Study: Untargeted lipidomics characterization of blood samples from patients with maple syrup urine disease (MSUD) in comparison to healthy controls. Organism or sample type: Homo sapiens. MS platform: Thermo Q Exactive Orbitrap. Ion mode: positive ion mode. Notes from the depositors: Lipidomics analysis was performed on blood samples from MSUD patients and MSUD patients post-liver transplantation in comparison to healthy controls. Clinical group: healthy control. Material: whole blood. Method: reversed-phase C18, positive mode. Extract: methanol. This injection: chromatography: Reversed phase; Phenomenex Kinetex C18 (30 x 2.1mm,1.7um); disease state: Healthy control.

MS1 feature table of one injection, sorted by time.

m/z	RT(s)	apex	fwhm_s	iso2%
190.003	35	3.6e4	17	-
299.138	35	2.8e4	14	-
297.110	35	1.5e4	9	-
445.246	36	1.9e5	7	-
367.238	36	1.9e5	5	-
404.219	36	1.1e5	7	-
277.216	36	1.1e5	8	-
434.207	36	9.2e4	5	-
333.182	36	7.0e4	7	-
839.352	36	6.7e4	5	-
231.099	36	5.5e4	22	-
500.277	36	4.0e4	8	-
409.174	36	3.8e4	5	-
317.208	36	3.7e4	7	-
538.350	36	3.6e4	8	-
488.315	36	3.3e4	5	-
144.102	36	2.7e4	100	-
349.007	36	2.0e4	27	-
239.068	36	1.9e4	25	-
365.136	36	1.9e4	59	-
385.162	36	1.7e4	13	-
319.225	36	1.5e4	16	-
437.193	37	2.2e5	14	-
158.165	37	1.6e5	26	-
295.226	37	1.2e5	9	-
474.298	37	8.2e4	5	-
185.082	37	5.2e4	91	-
551.144	37	3.6e4	13	-
405.204	37	3.6e4	16	-
192.000	37	1.4e4	7	-
281.138	39	1.2e5	10	15
206.077	39	7.5e4	52	-
202.129	39	3.3e4	102	-
397.200	39	2.9e4	10	-
535.170	39	2.9e4	13	-
135.080	39	2.8e4	10	-
295.117	39	1.7e4	5	-
146.165	39	1.0e4	12	-
378.240	40	1.7e5	8	-
370.295	40	1.2e5	5	-
